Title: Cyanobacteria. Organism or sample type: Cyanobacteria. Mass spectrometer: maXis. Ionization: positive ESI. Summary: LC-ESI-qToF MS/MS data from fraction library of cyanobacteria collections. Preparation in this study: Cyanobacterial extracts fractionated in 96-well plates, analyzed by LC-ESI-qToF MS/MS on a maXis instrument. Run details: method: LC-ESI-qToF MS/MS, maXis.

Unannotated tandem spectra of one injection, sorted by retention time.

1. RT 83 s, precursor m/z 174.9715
main peaks, above 25% of base peak: 97.995,106.999,116.005,125.010,136.999,146.006,156.961 | other peaks, below 25%: 81.049,89.978,97.933,100.077,101.002,107.997,111.030,113.030,117.005,128.955,130.040,132.005,133.030,133.983,136.971,138.951,147.005,151.020,152.995,158.003,158.968,163.088,174.972

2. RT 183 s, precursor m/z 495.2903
main peaks, above 25% of base peak: 433.291,495.290 | other peaks, below 25%: 127.039,140.141,142.087,160.986,167.098,181.083,212.970,231.099,233.079,243.960,263.124,264.123,265.127,282.091,313.151,335.224,339.765,342.979,347.996,361.240,375.404,379.243,413.084,414.270,421.228,431.273,433.359,434.294,451.304,451.367,452.315,463.444,493.259,493.304

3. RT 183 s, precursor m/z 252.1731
main peaks, above 25% of base peak: 252.175 | other peaks, below 25%: 89.937,105.073,120.997,123.042,129.073,143.891,148.017,163.210,165.075,166.086,168.072,169.106,172.111,177.058,187.113,192.072,194.097,195.105,203.081,203.124,208.104,209.121,213.078,215.061,216.092,222.123,224.145,225.147,226.152,233.085,233.128,234.111,244.135,247.035,250.115

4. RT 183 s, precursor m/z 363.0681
main peaks, above 25% of base peak: 302.005,315.013,333.020,363.070 | other peaks, below 25%: 48.039,109.101,165.052,185.160,189.021,205.071,211.095,219.135,225.105,250.114,252.986,255.077,263.130,277.141,287.981,301.001,304.006,305.012,305.078,305.131,306.968,316.011,317.011,319.037,320.999,321.043,334.024,335.020,336.026,348.042,349.036,350.035

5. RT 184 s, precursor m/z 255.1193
main peaks, above 25% of base peak: 253.177,255.118 | other peaks, below 25%: 50.980,101.950,106.071,117.897,141.024,141.047,147.108,153.067,163.083,165.021,176.114,179.098,183.096,185.055,185.095,191.957,196.110,197.076,197.104,197.971,198.922,203.135,213.051,229.203,237.187,240.031,241.087,244.128,247.843,249.173,251.163,252.179,252.955,253.137

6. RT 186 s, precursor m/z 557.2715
main peaks, above 25% of base peak: 557.274 | other peaks, below 25%: 241.152,267.156,288.918,292.194,293.130,307.087,317.204,331.190,351.182,361.230,370.396,398.903,399.267,401.463,407.162,416.289,424.053,424.828,433.155,441.229,443.703,455.682,465.962,468.018,472.303,478.130,480.017,480.195,483.135,490.077,494.267,495.274,513.290,545.520,555.266

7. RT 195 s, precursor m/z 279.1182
main peaks, above 25% of base peak: 203.103,279.118 | other peaks, below 25%: 71.024,101.005,147.118,151.060,153.126,155.083,160.136,162.972,164.056,165.881,166.058,175.104,180.945,180.986,181.093,190.087,204.107,205.111,209.041,211.060,215.122,217.041,221.065,221.111,222.118,235.972,248.088,250.098,261.980,262.999,265.017,276.994,277.082,277.139

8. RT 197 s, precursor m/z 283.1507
main peaks, above 25% of base peak: 203.105 | other peaks, below 25%: 63.043,87.986,101.007,119.083,125.096,131.089,135.111,139.074,141.059,145.102,147.118,149.063,163.119,164.125,169.122,180.982,182.113,198.075,203.139,204.106,205.032,205.122,209.125,212.988,215.067,221.118,222.115,223.133,232.943,246.142,265.114,265.215,272.953,281.135,283.151

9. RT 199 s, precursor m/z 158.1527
main peaks, above 25% of base peak: 158.154 | other peaks, below 25%: 59.968,89.971,94.977,97.962,97.994,102.091,106.958,107.002,107.084,108.000,115.971,116.004,116.978,116.998,117.977,119.994,124.026,126.043,131.082,133.976,134.978,135.115,137.000,137.079,139.000,140.993,143.978,146.089,154.049,154.962

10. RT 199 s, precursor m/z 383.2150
main peaks, above 25% of base peak: 203.104 | other peaks, below 25%: 115.053,135.119,137.963,140.063,145.104,161.013,165.128,187.118,199.132,204.102,205.111,211.052,211.121,213.162,217.091,221.113,222.862,233.110,238.123,253.116,259.012,263.173,285.063,293.151,303.176,303.676,305.203,306.133,315.114,325.083,335.082,336.070,347.896,381.270,383.212

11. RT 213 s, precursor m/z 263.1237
main peaks, above 25% of base peak: 263.124 | other peaks, below 25%: 105.005,111.083,119.085,134.936,149.109,157.098,160.045,162.139,162.972,163.985,176.022,176.085,182.970,185.041,186.058,188.040,198.958,199.110,199.925,203.146,217.116,218.095,219.101,221.107,223.112,224.107,224.953,227.054,227.075,240.016,240.986,244.100,246.229,261.145,261.241

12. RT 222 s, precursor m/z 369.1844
main peaks, above 25% of base peak: 369.186 | other peaks, below 25%: 90.985,151.036,151.079,175.111,179.060,195.100,205.116,207.097,208.105,211.071,215.081,219.072,220.110,221.117,228.089,229.069,229.106,230.077,235.128,235.968,248.162,251.124,251.166,261.107,267.127,275.113,279.119,285.106,287.163,299.190,309.156,316.134,333.197,334.203,367.208

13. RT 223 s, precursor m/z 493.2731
main peaks, above 25% of base peak: 431.275,493.277 | other peaks, below 25%: 149.053,151.077,163.007,164.125,167.070,181.084,235.131,247.001,269.132,297.131,320.168,322.272,349.974,359.214,374.969,377.228,410.342,413.267,415.276,417.497,417.823,425.970,431.042,432.201,432.281,433.219,433.280,447.237,447.486,448.231,449.284,476.264,476.301,477.287

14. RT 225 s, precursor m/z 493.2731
main peaks, above 25% of base peak: 431.277,493.277 | other peaks, below 25%: 143.166,150.061,163.071,167.099,181.079,235.128,251.126,253.156,257.991,277.195,297.128,298.063,298.142,331.184,333.903,340.181,347.188,355.181,362.116,370.903,377.227,385.230,386.273,402.997,413.265,414.267,431.340,432.282,433.272,447.235,449.291,450.291,451.292,482.306

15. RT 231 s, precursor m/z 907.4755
main peaks, above 25% of base peak: 437.194 | other peaks, below 25%: 135.042,160.953,177.021,236.143,276.912,300.824,336.215,361.192,363.063,367.201,377.165,387.211,389.200,435.512,438.194,439.197,453.174,465.249,474.014,475.206,483.289,491.263,493.280,531.384,542.490,617.308,618.222,630.012,789.321

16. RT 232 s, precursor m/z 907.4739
main peaks, above 25% of base peak: 437.193,438.195 | other peaks, below 25%: 99.051,210.800,261.066,278.003,293.025,310.130,318.130,345.228,369.416,389.196,392.139,393.227,411.128,413.039,417.180,439.201,440.202,451.274,455.207,515.356,561.352,655.245,665.212,679.047,691.839,707.163,759.370,762.362,787.338,808.143,809.932,827.736,829.352,834.852

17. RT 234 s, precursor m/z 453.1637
main peaks, above 25% of base peak: 453.168 | other peaks, below 25%: 96.049,123.079,136.032,149.087,179.039,179.063,189.040,204.992,207.137,225.052,237.072,243.106,253.104,257.151,280.048,288.028,292.882,296.189,312.937,329.744,346.171,348.865,352.163,364.175,374.170,383.999,391.182,395.160,395.936,412.025,414.935,417.172,429.271,451.190,451.283

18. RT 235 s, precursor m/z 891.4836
main peaks, above 25% of base peak: 437.194,438.199 | other peaks, below 25%: 227.111,237.117,300.935,336.187,377.188,402.222,415.280,415.986,421.893,432.225,434.297,437.096,439.203,440.212,477.277,478.284,479.202,527.030,532.187,559.783,560.805,596.810,636.811,681.003,707.693,714.013,720.639,727.441,786.947,794.800,804.029,810.000,828.400,876.348

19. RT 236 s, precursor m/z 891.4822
main peaks, above 25% of base peak: 437.194,438.195 | other peaks, below 25%: 181.083,247.157,259.771,303.294,315.191,331.100,341.172,385.260,391.193,400.372,407.026,413.266,437.991,439.202,454.171,455.173,465.134,476.266,542.128,543.928,556.003,572.036,573.146,591.319,593.790,609.190,671.031,682.843,696.696,708.169,708.688,742.148,770.833,807.334

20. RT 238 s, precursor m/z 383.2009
main peaks, above 25% of base peak: 383.205 | other peaks, below 25%: 133.104,155.085,162.971,179.077,183.024,191.072,195.019,235.136,240.130,245.112,247.032,247.131,248.141,249.147,259.964,260.172,261.017,273.186,287.184,295.162,301.216,304.102,305.174,316.188,319.047,324.029,329.888,330.181,343.174,345.164,351.864,363.211,365.220,381.170,381.228

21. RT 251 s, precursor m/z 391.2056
main peaks, above 25% of base peak: 193.083,199.072,285.104,303.119,357.201 | other peaks, below 25%: 149.022,149.055,151.037,157.867,164.109,165.089,165.999,172.093,175.073,189.168,191.068,231.099,234.120,235.127,247.132,261.143,269.148,286.115,287.162,288.163,300.141,304.124,305.131,337.124,347.185,358.201,359.216,360.218,368.006,389.189,389.226

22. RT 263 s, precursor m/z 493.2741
main peaks, above 25% of base peak: 431.277,493.277 | other peaks, below 25%: 165.087,181.076,221.148,233.931,235.130,236.128,297.136,298.134,304.203,322.227,366.203,377.234,379.942,413.261,414.270,432.281,433.279,445.917,449.290,450.294

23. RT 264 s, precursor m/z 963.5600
main peaks, above 25% of base peak: 493.278 | other peaks, below 25%: 235.126,236.131,322.211,359.221,400.237,431.274,432.280,449.288,494.281,495.286,691.824

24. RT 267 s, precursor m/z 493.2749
main peaks, above 25% of base peak: 431.277,493.279 | other peaks, below 25%: 181.084,235.130,297.131,304.201,366.196,377.230,432.280,433.281,449.286,450.288

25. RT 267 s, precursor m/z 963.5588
main peaks, above 25% of base peak: 431.277,493.278,494.280 | other peaks, below 25%: 235.129,297.132,304.200,322.209,359.215,377.227,432.280,433.281,449.287,450.290,495.279,963.571

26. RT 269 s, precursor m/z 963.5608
main peaks, above 25% of base peak: 431.277,493.277,494.281 | other peaks, below 25%: 235.129,304.201,322.206,359.218,377.226,432.279,449.287,450.291,495.284,963.564

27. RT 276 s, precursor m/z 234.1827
main peaks, above 25% of base peak: 234.185 | other peaks, below 25%: 105.034,107.082,119.089,123.860,133.104,134.984,135.052,137.133,139.046,142.014,146.099,147.046,147.113,150.049,151.114,159.082,162.079,169.065,175.153,179.114,188.098,193.093,194.948,200.058,201.056,205.083,210.099,210.971,211.058,214.111,216.207,217.194,219.029,224.124,230.096

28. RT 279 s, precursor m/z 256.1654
main peaks, above 25% of base peak: 256.167 | other peaks, below 25%: 103.955,107.087,113.057,114.972,117.071,121.991,128.955,131.086,134.109,135.116,141.091,143.035,143.111,145.116,164.949,165.039,166.163,170.029,183.898,191.180,193.184,201.926,206.966,207.097,214.915,218.195,231.087,231.122,234.947,235.086,235.115,236.918,237.135,238.209,248.175

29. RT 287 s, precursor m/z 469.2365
main peaks, above 25% of base peak: 469.242 | other peaks, below 25%: 123.084,167.814,171.066,181.080,181.101,181.128,197.051,211.112,216.997,230.111,250.177,251.185,256.165,275.034,329.285,329.895,331.118,345.135,345.934,354.205,359.220,380.939,382.020,387.866,390.210,394.017,395.257,404.212,409.197,420.140,423.139,453.264,455.321,467.191,467.282

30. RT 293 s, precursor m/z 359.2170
main peaks, above 25% of base peak: 357.210,359.215 | other peaks, below 25%: 111.117,133.063,149.104,162.972,175.072,179.109,186.037,188.032,199.150,205.117,206.085,212.054,216.142,225.130,244.072,251.097,253.155,257.049,259.169,261.156,265.131,266.042,275.045,279.190,279.221,287.208,288.934,310.376,313.251,328.141,330.033,338.915,339.156,340.158

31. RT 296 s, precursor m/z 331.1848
main peaks, above 25% of base peak: 331.186 | other peaks, below 25%: 117.060,117.871,135.005,141.128,151.108,181.010,187.148,197.028,201.168,203.104,204.109,212.149,217.183,220.140,221.065,229.149,233.146,236.213,245.109,245.143,251.099,251.169,257.114,258.115,261.033,264.932,275.117,277.058,278.182,282.033,293.151,294.905,300.320,313.217,329.166

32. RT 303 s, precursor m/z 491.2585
main peaks, above 25% of base peak: 491.261 | other peaks, below 25%: 123.044,133.104,139.146,149.058,153.052,179.111,180.077,191.100,218.169,223.058,235.089,235.131,268.936,269.144,271.206,279.236,295.111,296.118,304.108,309.217,323.141,377.134,377.285,387.246,397.997,401.687,406.267,413.263,427.248,431.283,432.284,445.156,447.269,460.270,488.338

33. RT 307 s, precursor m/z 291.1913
main peaks, above 25% of base peak: 291.193 | other peaks, below 25%: 95.082,97.027,105.054,105.068,117.075,119.085,125.095,133.099,134.100,137.095,138.096,141.047,143.086,143.107,145.104,149.098,157.102,159.115,160.133,165.128,171.095,173.131,193.126,196.058,197.084,201.167,209.154,217.163,221.151,226.008,229.081,230.078,235.165,249.182,275.199

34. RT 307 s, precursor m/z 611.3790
main peaks, above 25% of base peak: 211.064,229.075,247.085,307.159,325.169,325.235,343.180 | other peaks, below 25%: 181.053,212.065,213.070,225.083,230.073,243.089,248.086,261.098,262.154,273.094,303.194,308.159,309.193,321.207,323.157,326.174,326.236,327.174,331.182,332.184,341.160,344.183,353.166,361.185,383.169,384.181,463.274,479.268,480.270

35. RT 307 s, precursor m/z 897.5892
main peaks, above 25% of base peak: 211.064,229.072,247.086,307.156,325.167,326.173,343.179,479.269,611.382,612.385 | other peaks, below 25%: 105.134,112.111,178.204,181.052,193.056,195.070,196.066,199.062,212.068,213.083,222.076,231.093,259.091,261.104,306.830,308.168,313.160,319.136,331.174,383.175,383.274,475.380,481.277,575.360,613.394,615.370

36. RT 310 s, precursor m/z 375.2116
main peaks, above 25% of base peak: 137.091,142.140,157.131,167.033,180.171,193.169,199.085,199.177,201.081,201.140,207.161,211.112,221.127,224.082,235.149,237.094,248.156,255.154,260.183,262.174,263.178,264.196,267.269,274.714,275.265,289.138,291.196,295.171,299.234,325.243,329.218,331.107,373.247,373.278,373.338,373.406

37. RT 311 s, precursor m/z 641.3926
main peaks, above 25% of base peak: 331.333,333.353 | other peaks, below 25%: 174.164,206.219,207.191,215.155,217.180,221.183,225.171,229.180,247.244,258.280,263.283,287.292,309.353,313.316,315.332,316.339,321.349,325.390,329.321,332.338,334.357,335.331,337.326,355.345,356.348,357.345,367.439,369.342,374.405,375.389,376.400,609.671,623.627,639.634

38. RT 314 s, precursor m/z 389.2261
main peaks, above 25% of base peak: 207.099,309.203 | other peaks, below 25%: 121.100,143.104,149.095,153.058,163.038,178.159,184.060,187.029,193.093,194.908,198.086,233.901,234.130,235.086,259.169,260.138,261.156,264.198,269.158,274.138,281.082,291.188,301.135,307.022,310.206,311.216,313.204,326.165,339.336,343.183,349.174,369.183,387.234,387.248

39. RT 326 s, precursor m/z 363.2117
main peaks, above 25% of base peak: 361.239,363.214 | other peaks, below 25%: 91.054,123.022,161.135,179.109,183.030,195.099,197.118,211.062,215.143,217.129,221.088,221.116,233.067,247.081,251.055,251.106,259.060,261.922,262.119,276.148,287.163,292.903,295.090,296.141,296.991,321.212,324.108,324.316,343.234,346.130,352.668,359.224,360.245,361.180

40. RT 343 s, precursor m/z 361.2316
main peaks, above 25% of base peak: 361.235 | other peaks, below 25%: 121.104,135.114,141.066,167.109,169.106,170.990,173.957,175.064,193.079,201.129,213.133,219.058,224.864,227.972,241.133,242.018,244.135,245.153,250.864,264.023,280.878,287.130,293.212,299.176,305.198,307.142,319.232,320.905,323.152,327.201,345.391,357.717,358.210,359.156,359.215
